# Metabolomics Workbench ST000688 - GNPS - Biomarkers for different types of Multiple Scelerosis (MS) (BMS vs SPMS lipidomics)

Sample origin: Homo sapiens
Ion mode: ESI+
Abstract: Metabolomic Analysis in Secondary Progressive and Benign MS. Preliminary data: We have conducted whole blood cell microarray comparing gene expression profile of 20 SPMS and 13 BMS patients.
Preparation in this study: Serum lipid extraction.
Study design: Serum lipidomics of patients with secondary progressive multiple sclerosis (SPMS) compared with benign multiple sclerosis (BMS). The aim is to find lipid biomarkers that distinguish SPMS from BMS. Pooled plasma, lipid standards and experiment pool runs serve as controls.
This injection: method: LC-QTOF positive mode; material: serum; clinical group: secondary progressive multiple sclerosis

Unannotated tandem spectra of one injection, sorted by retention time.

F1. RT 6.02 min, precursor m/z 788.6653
(788.662 999)
(184.073 273)
(647.503 231)
(599.502 175)
(603.534 166)
(605.511 120)
(729.504 115)
(502.329 102)
(86.097 83)
(717.591 37)
(500.314 35)
(478.330 35)
(782.564 33)
(198.089 31)
(778.536 22)
(508.337 22)
(449.264 21)
(573.489 19)
(185.076 17)
(648.417 16)
(728.527 16)
(361.275 16)

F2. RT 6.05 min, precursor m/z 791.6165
(791.626 999)
(608.475 247)
(732.467 244)
(778.537 224)
(184.073 188)
(370.355 114)
(720.555 108)
(369.352 101)
(86.098 68)
(779.542 67)
(405.393 53)
(719.465 51)
(404.390 47)
(595.471 44)
(607.468 41)
(745.477 35)
(621.488 34)
(650.516 34)
(586.490 29)
(731.464 29)
(198.090 28)
(146.982 24)

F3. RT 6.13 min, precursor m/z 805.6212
(184.073 999)
(746.482 993)
(622.488 910)
(600.507 159)
(621.486 141)
(146.982 99)
(745.478 89)
(802.961 52)

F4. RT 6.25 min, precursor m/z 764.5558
(623.504 999)
(579.535 256)
(184.074 179)
(313.274 13)

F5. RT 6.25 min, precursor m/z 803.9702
(621.485 999)
(745.478 983)
(599.503 95)
(184.073 83)
(146.982 60)
(801.959 33)
(623.506 31)
(313.276 23)
(489.236 23)
(86.098 13)
(579.532 12)
(441.236 10)

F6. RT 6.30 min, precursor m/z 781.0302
(722.483 999)
(184.073 992)
(598.489 719)
(597.486 317)
(721.477 283)
(576.505 198)
(146.981 174)
(758.569 170)
(575.503 83)
(779.032 47)
(465.236 33)
(745.475 29)
(185.076 28)
(760.579 26)
(621.486 25)
(525.318 19)
(86.097 19)
(759.572 17)
(779.111 15)
(625.511 15)
(762.583 14)
(779.058 14)

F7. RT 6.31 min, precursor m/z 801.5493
(801.548 999)
(184.073 353)
(526.332 180)
(478.329 141)
(599.506 85)
(219.171 42)
(343.194 28)
(673.442 22)
(313.279 20)
(550.336 20)
(761.443 15)
(673.424 12)
(185.078 11)
(728.554 8)
(181.026 8)
(575.514 7)
(502.299 6)

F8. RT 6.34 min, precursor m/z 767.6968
(184.073 999)
(579.535 760)
(759.573 531)
(758.570 524)
(626.518 219)
(185.076 134)
(760.578 88)
(751.550 66)
(624.508 37)
(625.516 27)
(582.542 25)
(125.000 24)
(581.541 18)
(765.119 16)

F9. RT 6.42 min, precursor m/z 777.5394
(777.543 999)
(502.328 123)
(478.329 119)
(649.424 53)
(184.073 51)
(605.550 49)
(575.504 42)
(649.924 23)
(503.331 18)
(737.449 14)
(576.507 14)
(664.270 13)
(479.333 11)
(637.425 9)
(775.021 8)
(185.076 8)
(521.299 7)
(490.294 7)
(637.925 6)
(761.442 6)
(504.352 6)
(640.268 6)

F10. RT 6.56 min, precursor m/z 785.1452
(184.073 999)
(185.075 295)
(783.060 82)
(125.000 66)
(86.097 31)
(496.339 16)
(497.342 14)
(602.521 10)

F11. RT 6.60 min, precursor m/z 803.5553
(803.559 999)
(528.344 114)
(184.073 111)
(478.329 65)
(601.517 56)
(675.438 34)
(502.327 28)
(504.346 26)
(185.076 17)
(744.471 16)
(690.294 15)
(529.352 13)
(666.272 13)
(785.644 12)
(758.566 12)
(650.428 11)
(662.430 10)
(773.584 10)
(675.940 10)
(602.521 10)
(479.338 9)
(506.359 7)

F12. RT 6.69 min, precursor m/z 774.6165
(184.073 999)
(385.275 721)
(390.277 338)
(185.076 314)
(633.524 130)
(186.078 124)
(772.096 44)
(508.283 31)
(756.533 29)
(125.000 21)
(292.300 21)

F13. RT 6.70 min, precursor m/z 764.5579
(764.565 999)
(705.484 180)
(579.535 133)
(184.073 75)
(186.078 34)
(185.077 31)
(581.492 24)
(623.503 19)
(146.981 15)
(559.510 13)
(187.081 7)
(762.104 7)
(279.270 7)
(762.168 5)

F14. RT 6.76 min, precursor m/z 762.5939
(762.591 999)
(184.074 490)
(185.076 273)
(186.078 160)
(760.136 45)
(125.001 31)
(86.099 13)
(497.344 8)
(498.346 8)
(579.526 6)
(760.583 5)

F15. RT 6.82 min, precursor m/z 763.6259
(184.073 999)
(185.076 503)
(186.078 381)
(187.081 58)
(761.139 49)
(125.000 29)

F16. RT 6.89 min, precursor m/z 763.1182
(184.073 999)
(185.076 385)
(186.078 253)
(187.081 29)
(125.000 28)
(761.138 27)
(386.278 25)
(385.274 22)

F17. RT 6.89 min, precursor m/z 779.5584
(638.557 999)
(184.073 345)
(720.532 185)
(607.563 158)
(596.538 133)
(720.494 111)
(185.076 74)
(504.347 70)
(389.294 69)
(388.292 66)
(637.555 62)
(610.527 61)
(478.328 57)
(651.938 47)
(651.441 47)
(391.279 41)
(390.297 40)
(578.516 31)
(186.080 29)
(476.323 29)
(387.292 26)
(363.285 24)

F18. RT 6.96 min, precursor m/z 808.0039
(749.511 999)
(625.518 811)
(184.073 327)
(603.536 194)
(146.982 105)
(787.605 50)
(786.602 39)
(788.609 34)
(805.992 33)
(465.237 20)
(506.364 19)
(86.097 18)
(805.962 14)
(604.540 14)
(524.313 11)

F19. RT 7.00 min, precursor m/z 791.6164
(791.615 999)
(184.073 109)
(186.078 67)
(185.077 59)
(650.519 53)
(748.497 30)
(187.081 22)
(188.082 10)
(606.552 8)
(628.535 7)
(164.008 5)

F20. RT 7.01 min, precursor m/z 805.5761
(805.574 999)
(502.329 130)
(506.360 87)
(184.073 60)
(663.438 51)
(603.536 50)
(663.943 24)
(503.333 17)
(746.533 16)
(185.077 15)
(802.979 12)
(664.265 11)
(506.293 11)
(507.362 10)
(504.308 10)
(665.959 9)
(765.464 9)
(803.479 8)
(761.448 8)
(546.325 7)
(604.533 7)
(622.550 6)

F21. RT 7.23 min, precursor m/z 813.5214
(184.073 999)
(185.076 398)
(810.999 119)
(125.000 54)
(525.375 27)
(86.097 23)

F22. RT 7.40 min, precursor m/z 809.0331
(184.073 999)
(750.564 435)
(749.560 421)
(625.572 410)
(626.579 214)
(626.514 213)
(655.562 168)
(750.511 147)
(624.562 108)
(748.561 94)
(788.615 92)
(504.342 66)
(604.540 61)
(749.587 57)
(185.077 55)
(784.574 54)
(506.365 54)
(749.505 53)
(751.526 49)
(666.957 39)
(796.616 34)
(146.982 33)

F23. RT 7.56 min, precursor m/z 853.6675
(853.675 999)
(794.603 156)
(670.611 118)
(794.515 32)
(184.073 21)
(810.594 11)
(824.111 11)
(795.640 9)
(793.536 8)

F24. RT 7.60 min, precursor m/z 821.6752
(762.576 999)
(638.584 523)
(184.073 48)

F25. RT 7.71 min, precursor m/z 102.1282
(102.129 999)
(60.047 561)
(60.084 385)
(58.067 97)
(74.100 61)
(57.073 20)
(72.082 14)
(59.900 13)
(61.068 13)
(60.886 7)

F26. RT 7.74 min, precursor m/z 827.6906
(827.691 999)
(809.671 187)
(184.074 171)
(629.606 70)
(647.618 63)
(185.077 39)
(264.270 29)
(768.497 23)
(768.554 21)
(784.536 20)
(265.271 19)
(825.010 16)
(628.607 16)
(186.078 15)
(646.618 14)
(617.601 14)
(665.629 13)
(616.604 11)
(198.090 10)
(818.641 9)
(644.562 8)
(686.559 7)

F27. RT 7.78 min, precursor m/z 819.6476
(819.654 999)
(184.073 236)
(760.618 174)
(790.114 85)
(636.627 81)
(790.617 52)
(612.605 46)
(630.617 45)
(586.593 32)
(604.602 32)
(813.683 19)
(504.841 18)
(125.000 16)
(760.533 13)
(517.851 12)
(606.614 12)
(766.540 10)
(631.619 9)
(605.604 9)
(761.591 9)
(587.596 8)
(817.055 8)

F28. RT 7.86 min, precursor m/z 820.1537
(820.152 999)
(790.614 60)
(184.073 46)
(761.620 43)
(761.543 26)
(791.118 25)
(637.632 20)
(604.602 19)
(630.618 17)
(612.612 16)
(605.605 14)
(631.618 14)
(613.610 13)
(587.596 12)
(586.594 11)
(760.621 10)
(636.627 10)
(762.601 10)
(766.541 10)
(637.546 8)
(790.114 7)
(517.846 7)

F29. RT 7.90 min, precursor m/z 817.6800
(817.687 999)
(184.073 191)
(655.644 50)
(185.076 47)
(186.078 36)
(637.632 26)
(187.080 8)
(654.640 7)
(758.521 7)

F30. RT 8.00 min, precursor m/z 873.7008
(814.580 999)
(690.584 201)
(835.660 82)
(668.602 64)
(86.097 63)
(844.147 61)
(813.572 55)
(184.074 53)
(802.633 52)
(843.648 51)
(791.613 36)
(802.684 35)
(815.697 33)
(667.612 30)
(198.089 29)
(689.584 28)
(870.817 27)

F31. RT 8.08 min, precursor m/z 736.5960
(736.589 999)
(426.322 125)
(426.821 35)
(339.291 34)
(417.316 31)
(184.074 30)
(369.350 29)
(603.533 28)
(437.324 24)
(734.270 17)
(463.343 15)
(577.524 15)
(185.075 14)
(734.219 14)
(262.253 12)
(424.954 11)
(719.591 11)
(338.189 10)
(718.614 8)
(718.679 8)
(650.554 8)
(611.260 8)

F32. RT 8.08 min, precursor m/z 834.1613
(834.164 999)
(184.073 560)
(775.527 320)
(651.532 230)
(775.576 143)
(651.589 80)
(804.632 49)
(185.077 38)
(629.551 37)
(693.617 34)
(805.135 32)
(650.592 24)
(775.640 20)
(612.607 19)
(774.623 19)
(630.617 18)
(831.992 17)
(146.981 17)

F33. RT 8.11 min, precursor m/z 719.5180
(719.514 999)
(659.493 615)
(321.209 317)
(319.193 142)
(339.220 105)
(184.072 70)
(602.582 57)
(375.222 31)
(377.236 30)
(185.077 28)
(351.213 27)
(337.209 24)
(604.546 23)
(404.320 22)
(395.254 19)
(405.321 12)
(628.592 12)
(323.226 10)
(578.534 8)

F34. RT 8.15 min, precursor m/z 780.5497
(780.552 999)
(264.268 664)
(600.608 347)
(721.479 159)
(618.619 137)
(250.253 117)
(597.487 102)
(602.623 97)
(588.607 48)
(282.280 47)
(252.267 45)
(778.153 30)
(184.073 28)
(575.503 24)
(354.373 22)

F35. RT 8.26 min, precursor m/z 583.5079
(583.508 999)
(279.268 107)
(121.098 31)
(169.099 30)
(119.087 26)
(135.116 16)
(175.148 12)
(161.097 12)
(69.073 12)
(69.035 12)
(547.488 11)
(95.089 9)
(81.077 8)

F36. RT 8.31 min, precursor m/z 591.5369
(591.535 999)
(236.237 114)
(237.239 89)
(573.573 48)
(250.253 31)
(255.253 17)
(251.255 15)
(225.240 12)
(253.251 11)
(559.552 10)
(149.131 9)
(224.239 9)
(254.246 9)
(149.023 8)
(327.298 8)
(97.100 7)
(57.074 6)
(95.088 5)
(589.614 5)
(561.577 5)

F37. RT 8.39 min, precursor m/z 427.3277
(427.327 999)
(418.322 230)
(162.946 154)
(264.267 148)
(418.822 77)
(180.958 74)
(185.117 51)
(222.019 50)
(344.984 44)
(136.930 29)
(184.072 27)
(118.923 27)
(397.803 27)
(104.109 24)
(412.320 21)
(240.030 20)
(315.251 20)
(308.214 20)
(376.398 20)
(265.272 19)
(93.073 15)
(295.206 15)

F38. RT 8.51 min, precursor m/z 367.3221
(367.320 999)
(88.113 323)
(89.116 109)
(322.314 30)
(88.078 29)
(255.213 27)
(69.071 25)
(301.141 20)
(241.194 18)
(95.087 17)
(109.104 15)
(293.286 15)
(135.123 13)
(121.101 12)
(149.131 12)
(83.085 11)
(99.083 11)
(55.061 10)
(81.068 10)
(81.077 8)

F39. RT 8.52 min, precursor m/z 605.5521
(605.551 999)
(236.236 146)
(237.240 90)
(587.593 61)
(264.268 49)
(265.270 45)
(254.246 21)
(265.252 16)
(575.594 15)
(255.250 14)
(224.236 12)
(250.253 11)
(603.603 11)
(282.278 10)
(267.269 8)
(251.254 8)
(225.240 7)
(283.283 7)
(121.101 7)
(135.115 6)
(95.086 6)
(247.242 6)

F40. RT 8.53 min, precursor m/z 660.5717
(660.568 999)
(645.589 118)
(645.550 65)
(262.253 65)
(264.267 52)
(184.072 48)
(523.895 36)
(282.280 31)
(250.252 25)
(658.436 20)
(642.637 20)
(292.300 18)
(642.607 13)

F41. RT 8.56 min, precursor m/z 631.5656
(262.253 999)
(263.257 745)
(613.611 399)
(264.269 178)
(280.264 147)
(265.273 124)
(281.267 112)
(250.253 93)
(601.612 88)
(631.563 70)
(251.257 59)
(629.590 41)
(369.393 34)
(282.278 25)
(283.283 21)
(368.390 19)
(252.268 18)

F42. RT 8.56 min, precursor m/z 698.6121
(698.619 999)
(369.352 329)
(680.656 155)
(262.254 94)
(263.256 83)
(662.645 68)
(663.572 38)
(282.286 32)
(264.269 27)
(680.604 25)
(287.272 19)
(147.122 18)
(294.282 18)
(295.233 16)
(140.142 11)
(281.055 11)
(265.274 11)
(310.311 10)
(135.115 10)
(283.281 10)
(280.267 10)
(161.130 9)

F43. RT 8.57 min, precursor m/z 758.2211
(758.223 999)
(184.073 302)
(281.051 162)
(503.108 128)
(429.090 100)
(341.019 71)
(415.038 63)
(355.070 61)
(299.061 35)
(221.084 31)
(359.029 21)
(147.065 16)
(207.031 13)
(326.966 12)
(295.103 11)
(267.000 9)
(149.044 8)
(741.527 8)
(239.094 6)
(369.122 5)

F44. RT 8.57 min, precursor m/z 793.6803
(793.672 999)
(734.603 214)
(604.539 136)
(734.530 116)
(669.634 100)
(184.073 93)
(610.609 70)
(493.381 69)
(733.565 53)
(711.547 51)
(492.387 38)
(603.536 35)
(520.402 34)
(519.411 32)
(308.296 28)
(670.611 25)
(495.404 20)
(733.437 19)
(556.343 17)
(553.364 17)
(791.133 15)
(494.394 14)

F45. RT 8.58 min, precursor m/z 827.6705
(184.073 999)
(809.706 883)
(647.654 355)
(264.268 127)
(629.644 100)
(265.271 94)
(646.649 69)
(768.504 68)
(665.667 58)
(767.559 43)
(768.594 40)
(798.126 38)
(644.573 37)
(185.076 36)
(617.643 35)
(817.715 33)

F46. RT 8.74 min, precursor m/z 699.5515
(699.550 999)
(370.353 57)
(579.536 55)
(369.349 48)
(601.517 39)
(646.562 9)
(203.178 9)
(646.532 8)
(397.327 8)
(597.485 8)
(429.301 7)
(664.571 7)
(371.356 6)
(611.499 6)
(419.317 6)

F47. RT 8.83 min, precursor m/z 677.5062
(677.509 999)
(672.625 556)
(659.652 278)
(617.605 60)
(579.536 41)
(278.279 37)
(264.268 34)
(279.285 34)
(309.202 25)
(645.667 23)
(641.663 23)
(617.172 19)
(293.303 17)
(184.072 14)
(265.272 12)
(670.470 12)
(292.300 8)
(59.063 7)
(627.601 6)

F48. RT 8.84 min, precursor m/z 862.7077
(862.711 999)
(827.721 27)
(721.649 23)
(804.555 21)
(589.438 17)
(387.292 15)
(502.402 14)
(804.535 14)
(803.605 14)
(575.497 14)
(743.621 14)
(845.697 13)
(780.555 12)
(745.472 12)
(606.479 11)
(802.540 11)
(573.483 11)
(184.074 10)
(476.384 10)
(621.490 10)
(361.276 9)
(845.733 7)

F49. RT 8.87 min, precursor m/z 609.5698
(609.573 999)
(591.625 203)
(268.299 106)
(269.302 74)
(341.358 41)
(340.357 35)
(286.310 23)
(268.273 9)
(339.292 9)
(95.086 8)
(57.074 7)
(607.699 7)
(267.265 7)
(109.102 6)
(71.085 6)
(355.073 5)

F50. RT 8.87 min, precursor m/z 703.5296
(703.529 999)
(184.072 533)
(335.218 54)
(647.561 47)
(124.998 16)
(667.663 16)
(334.204 11)
(685.573 11)
(685.635 11)
(283.268 10)
(86.095 10)

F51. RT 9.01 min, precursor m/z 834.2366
(834.239 999)
(355.070 108)
(357.068 83)
(356.071 60)
(561.451 57)
(775.523 42)
(281.051 38)
(563.466 35)
(184.073 35)
(549.487 34)
(651.531 32)
(547.470 31)
(537.451 31)
(589.483 30)
(221.084 25)
(817.690 23)
(575.502 23)
(535.436 21)
(505.105 21)
(775.580 20)
(283.049 19)
(431.087 18)

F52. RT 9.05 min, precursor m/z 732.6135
(732.617 999)
(715.589 440)
(184.073 211)
(463.309 101)
(120.994 77)
(373.278 75)
(193.015 72)
(445.296 55)
(211.027 53)
(648.548 38)
(549.480 32)
(253.287 26)
(630.544 25)
(459.351 24)
(591.566 24)
(461.359 23)
(672.583 22)
(251.272 15)
(397.271 13)
(674.669 11)
(674.634 7)
(666.605 7)

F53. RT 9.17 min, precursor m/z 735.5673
(735.570 999)
(461.363 79)
(184.073 77)
(550.492 69)
(462.360 64)
(552.504 59)
(576.507 51)
(549.489 48)
(367.224 48)
(524.472 45)
(468.411 31)
(489.391 21)
(551.505 21)
(547.473 19)
(717.632 17)
(368.289 14)
(438.371 13)
(464.385 12)
(490.407 11)
(88.112 10)
(733.176 9)
(463.378 8)

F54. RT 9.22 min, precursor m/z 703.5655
(703.564 999)
(184.072 153)
(685.554 35)
(615.483 17)
(335.218 17)
(344.261 9)
(317.205 9)
(334.205 8)
(343.258 8)
(685.699 6)
(315.191 6)
(403.245 6)
(632.477 6)

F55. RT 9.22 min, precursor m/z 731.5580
(731.561 999)
(184.073 296)
(671.601 63)
(713.667 48)
(578.520 46)
(711.572 39)
(412.369 38)
(647.558 36)
(713.587 35)
(699.668 25)
(343.227 23)
(695.582 20)
(437.360 20)
(438.372 18)
(729.246 15)
(395.263 15)
(475.471 12)
(699.634 10)
(438.363 8)
(411.349 8)
(74.097 7)
(124.996 6)

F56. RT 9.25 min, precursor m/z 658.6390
(640.630 999)
(658.648 335)
(360.352 173)

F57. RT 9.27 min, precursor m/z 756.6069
(756.607 999)
(696.586 339)
(337.241 165)
(355.252 64)
(184.073 22)
(741.595 16)
(397.291 15)
(714.597 13)
(416.312 11)
(360.356 8)
(695.586 8)
(754.147 6)
(373.264 6)
(636.533 6)
(697.470 6)

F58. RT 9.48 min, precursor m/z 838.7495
(565.482 999)
(838.746 818)
(551.503 361)
(821.666 113)
(599.501 112)
(571.472 108)
(779.614 93)
(517.423 86)
(601.520 82)
(761.505 80)
(573.486 66)
(773.541 63)
(537.451 59)
(821.714 58)
(184.072 57)
(493.424 57)
(519.440 56)
(791.555 55)
(597.487 52)
(543.443 50)
(545.455 45)
(623.501 41)

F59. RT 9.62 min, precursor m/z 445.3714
(445.367 999)
(429.084 206)
(341.020 161)
(417.376 123)
(399.357 84)
(139.074 71)
(73.047 53)
(289.289 51)
(277.190 50)
(57.073 50)
(147.064 44)
(161.131 38)
(428.380 37)
(427.347 37)
(403.358 36)
(385.343 35)
(353.280 34)
(193.085 33)
(324.988 33)
(179.178 32)
(175.111 32)
(307.301 32)

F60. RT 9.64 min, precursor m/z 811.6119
(811.611 999)
(184.072 138)
(185.074 13)
(752.587 11)
(628.536 8)
(535.476 7)
(793.659 6)
(752.534 5)
(569.457 5)

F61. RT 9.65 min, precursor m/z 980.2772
(980.275 999)
(921.705 392)
(429.088 131)
(503.104 89)
(355.067 82)
(281.052 69)
(822.661 67)
(898.693 49)
(945.782 39)
(922.694 32)
(299.064 31)
(341.013 30)
(221.086 29)
(898.754 26)
(415.035 22)
(895.736 21)
(639.484 18)
(619.470 18)
(895.664 17)
(837.675 16)
(369.126 16)
(617.438 16)

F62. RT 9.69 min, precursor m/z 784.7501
(184.072 999)
(784.755 564)
(725.506 94)
(264.267 91)
(502.502 90)
(726.561 46)
(782.050 42)
(601.520 36)
(185.075 34)

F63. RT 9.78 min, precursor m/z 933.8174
(933.824 999)
(848.683 294)
(873.695 149)
(875.703 93)
(59.062 38)
(849.674 29)
(873.651 27)
(575.502 18)
(309.283 16)
(930.864 16)
(577.529 14)
(874.696 14)
(632.538 13)
(653.512 12)
(771.657 11)
(88.115 10)
(772.659 10)
(897.652 9)
(886.767 9)
(311.289 8)
(577.505 8)
(283.261 7)
